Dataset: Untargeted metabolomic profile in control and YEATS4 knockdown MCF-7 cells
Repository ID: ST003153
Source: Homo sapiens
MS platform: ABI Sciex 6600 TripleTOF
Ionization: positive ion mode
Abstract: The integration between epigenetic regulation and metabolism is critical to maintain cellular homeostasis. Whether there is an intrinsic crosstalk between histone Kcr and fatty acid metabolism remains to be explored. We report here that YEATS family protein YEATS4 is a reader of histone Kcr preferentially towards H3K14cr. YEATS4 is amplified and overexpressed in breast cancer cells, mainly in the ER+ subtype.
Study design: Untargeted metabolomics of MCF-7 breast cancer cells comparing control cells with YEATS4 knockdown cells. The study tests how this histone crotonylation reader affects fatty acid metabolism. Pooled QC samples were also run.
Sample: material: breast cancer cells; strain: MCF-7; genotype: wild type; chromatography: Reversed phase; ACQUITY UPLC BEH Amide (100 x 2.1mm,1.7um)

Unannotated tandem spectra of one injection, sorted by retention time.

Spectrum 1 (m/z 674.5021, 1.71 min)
184.081  100 | 533.482  6 | 674.493  26

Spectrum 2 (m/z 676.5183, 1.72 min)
184.080  100 | 676.516  30

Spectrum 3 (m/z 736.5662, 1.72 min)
184.080  10 | 186.085  5 | 311.269  8 | 595.494  100

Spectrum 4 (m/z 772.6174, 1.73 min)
184.080  69 | 772.618  100

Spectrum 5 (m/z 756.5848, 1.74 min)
184.080  75 | 756.585  100

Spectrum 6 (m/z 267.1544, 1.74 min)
73.070  7 | 81.044  49 | 98.989  26 | 100.080  7 | 101.065  10 | 110.070  10 | 122.076  100 | 123.083  17 | 124.091  28 | 139.102  14 | 167.104  10 | 209.149  33 | 237.144  17 | 239.161  14

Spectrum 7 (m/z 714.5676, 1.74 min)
184.078  27 | 573.512  100

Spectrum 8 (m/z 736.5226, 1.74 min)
184.081  13 | 185.082  5 | 311.264  6 | 595.494  100

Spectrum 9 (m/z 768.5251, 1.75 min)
184.081  94 | 626.552  6 | 627.555  76 | 709.515  5 | 746.602  100

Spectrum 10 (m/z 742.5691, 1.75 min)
184.081  46 | 601.547  100 | 742.559  36

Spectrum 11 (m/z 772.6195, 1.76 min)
184.081  69 | 772.617  100

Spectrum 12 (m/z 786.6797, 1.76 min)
184.079  100

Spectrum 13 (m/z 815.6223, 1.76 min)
184.081  29 | 786.638  100

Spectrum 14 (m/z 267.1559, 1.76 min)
46.006  12 | 46.948  12 | 48.918  10 | 49.900  12 | 51.937  10 | 52.068  10 | 54.913  10 | 60.063  10 | 81.045  48 | 82.054  12 | 87.063  12 | 88.078  12 | 98.989  24 | 101.065  12 | 101.941  12 | 118.089  24 | 122.074  100 | 123.086  24 | 124.090  36 | 128.075  12 | 139.107  24 | 149.099  12 | 158.130  12 | 163.007  12 | 167.098  48 | 184.052  12 | 184.804  12 | 204.122  12 | 209.144  48 | 211.182  12 | 211.995  12 | 220.852  12 | 221.146  24 | 231.072  12 | 237.144  24 | 239.163  24

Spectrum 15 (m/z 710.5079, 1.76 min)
41.925  5 | 61.031  5 | 81.045  5 | 105.849  5 | 124.092  11 | 164.021  11 | 167.106  5 | 173.138  11 | 184.083  11 | 186.083  5 | 194.069  5 | 201.171  5 | 209.162  5 | 229.796  5 | 250.845  5 | 254.256  5 | 256.929  5 | 269.058  5 | 284.988  5 | 285.259  26 | 291.948  5 | 296.884  5 | 328.284  5 | 332.222  5 | 386.328  5 | 408.174  5 | 449.286  5 | 489.219  5 | 494.833  5 | 569.476  100 | 585.286  5 | 592.800  5 | 613.996  11 | 649.721  5 | 656.254  5 | 710.506  16

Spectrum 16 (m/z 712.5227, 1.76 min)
44.050  4 | 285.259  19 | 426.275  4 | 441.190  4 | 529.447  4 | 569.492  11 | 569.737  4 | 571.493  100

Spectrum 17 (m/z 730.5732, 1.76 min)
184.081  100 | 730.571  72

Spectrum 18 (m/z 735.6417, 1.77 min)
184.081  51 | 730.571  100

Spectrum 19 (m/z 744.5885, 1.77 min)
184.081  100 | 603.559  8 | 744.590  97

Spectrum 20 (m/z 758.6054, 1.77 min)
184.081  100 | 758.603  98

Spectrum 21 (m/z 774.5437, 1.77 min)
184.081  44 | 758.603  100

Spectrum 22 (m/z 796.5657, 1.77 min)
86.099  3 | 97.073  2 | 125.006  2 | 151.002  2 | 162.959  3 | 184.081  55 | 185.078  5 | 241.730  2 | 260.084  2 | 262.059  2 | 361.293  6 | 436.345  2 | 502.323  2 | 542.536  2 | 557.552  2 | 581.606  2 | 588.483  2 | 613.470  2 | 653.585  2 | 655.581  6 | 679.505  2 | 721.139  2 | 737.482  22 | 739.613  2 | 774.630  35 | 778.562  8 | 796.562  100

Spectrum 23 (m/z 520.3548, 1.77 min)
45.033  20 | 78.092  6 | 87.045  6 | 89.062  67 | 131.072  6 | 133.088  100 | 148.076  6 | 177.114  33 | 210.141  6 | 221.146  6 | 279.082  6 | 291.129  6 | 297.931  6 | 318.748  6 | 378.085  6 | 391.071  6 | 450.435  6 | 463.839  6 | 503.340  12

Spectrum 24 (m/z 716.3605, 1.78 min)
184.081  35 | 575.527  100

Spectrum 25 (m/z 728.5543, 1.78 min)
184.081  100 | 575.527  7 | 728.550  83

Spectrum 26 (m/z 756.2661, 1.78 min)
184.081  100

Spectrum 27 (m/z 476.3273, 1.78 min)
45.036  15 | 87.043  22 | 89.064  100 | 131.072  22 | 133.093  61 | 177.127  22 | 187.110  7 | 205.076  7 | 221.138  7 | 265.132  7 | 309.211  7 | 324.940  6 | 325.270  6 | 326.173  6 | 327.219  6 | 328.056  6 | 330.328  6 | 331.253  6 | 332.744  6 | 334.412  7 | 334.965  6 | 336.270  6 | 338.224  6 | 339.039  6 | 341.231  6 | 343.121  6 | 344.182  6 | 344.740  6 | 345.748  7 | 346.412  6 | 348.681  6 | 369.931  7 | 371.243  15 | 415.274  7 | 459.295  15 | 476.329  7

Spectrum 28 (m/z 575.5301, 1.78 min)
55.054  5 | 69.072  5 | 81.075  10 | 85.037  5 | 89.062  14 | 93.073  10 | 95.087  10 | 97.103  5 | 109.108  10 | 111.121  5 | 115.093  5 | 121.110  5 | 125.947  5 | 133.093  10 | 135.124  10 | 137.134  5 | 165.169  5 | 201.869  5 | 219.213  10 | 224.783  5 | 236.728  5 | 237.228  5 | 247.245  10 | 265.263  10 | 269.087  10 | 340.191  5 | 346.035  4 | 348.429  4 | 349.802  4 | 354.359  5 | 386.291  10 | 441.868  4 | 443.823  4 | 459.316  5 | 476.326  5 | 575.530  100

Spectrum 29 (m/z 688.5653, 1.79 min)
184.075  13 | 547.489  100

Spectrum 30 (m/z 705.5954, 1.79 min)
184.081  100 | 185.083  11

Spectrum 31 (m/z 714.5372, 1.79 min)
184.077  12 | 569.478  8 | 573.513  100

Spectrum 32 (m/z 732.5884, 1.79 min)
184.081  100 | 732.584  86

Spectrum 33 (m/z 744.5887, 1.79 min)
184.081  100 | 603.561  5 | 732.580  60 | 744.588  74

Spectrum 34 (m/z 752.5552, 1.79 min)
86.097  1 | 184.079  35 | 569.481  3 | 603.568  2 | 611.535  2 | 693.477  11 | 744.584  33 | 752.551  100

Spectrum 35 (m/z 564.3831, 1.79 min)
51.905  20 | 66.964  20 | 89.062  100 | 130.143  20 | 131.074  20 | 133.093  80 | 172.141  20 | 177.121  40 | 218.201  20 | 221.156  20 | 238.106  20 | 258.011  20 | 258.852  20 | 262.032  20 | 277.905  20 | 279.094  20 | 327.214  20 | 341.967  20 | 385.312  20 | 392.309  20 | 397.257  40 | 402.913  20 | 403.192  17 | 404.070  20 | 408.418  17 | 409.916  17 | 412.147  17 | 414.107  17 | 414.862  17 | 415.294  17 | 415.469  17 | 422.439  20 | 459.308  20 | 503.315  20 | 519.072  20 | 547.358  60

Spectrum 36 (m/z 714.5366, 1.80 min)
184.077  23 | 531.459  4 | 573.513  100 | 714.534  16

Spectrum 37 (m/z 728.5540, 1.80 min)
184.079  100 | 573.516  4 | 728.550  73

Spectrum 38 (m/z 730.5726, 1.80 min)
184.081  100 | 730.570  67

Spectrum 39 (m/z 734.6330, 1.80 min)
184.081  100 | 185.083  15 | 186.083  5 | 730.566  32

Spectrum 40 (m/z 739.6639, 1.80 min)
184.081  30 | 185.083  7 | 598.510  40 | 734.594  100
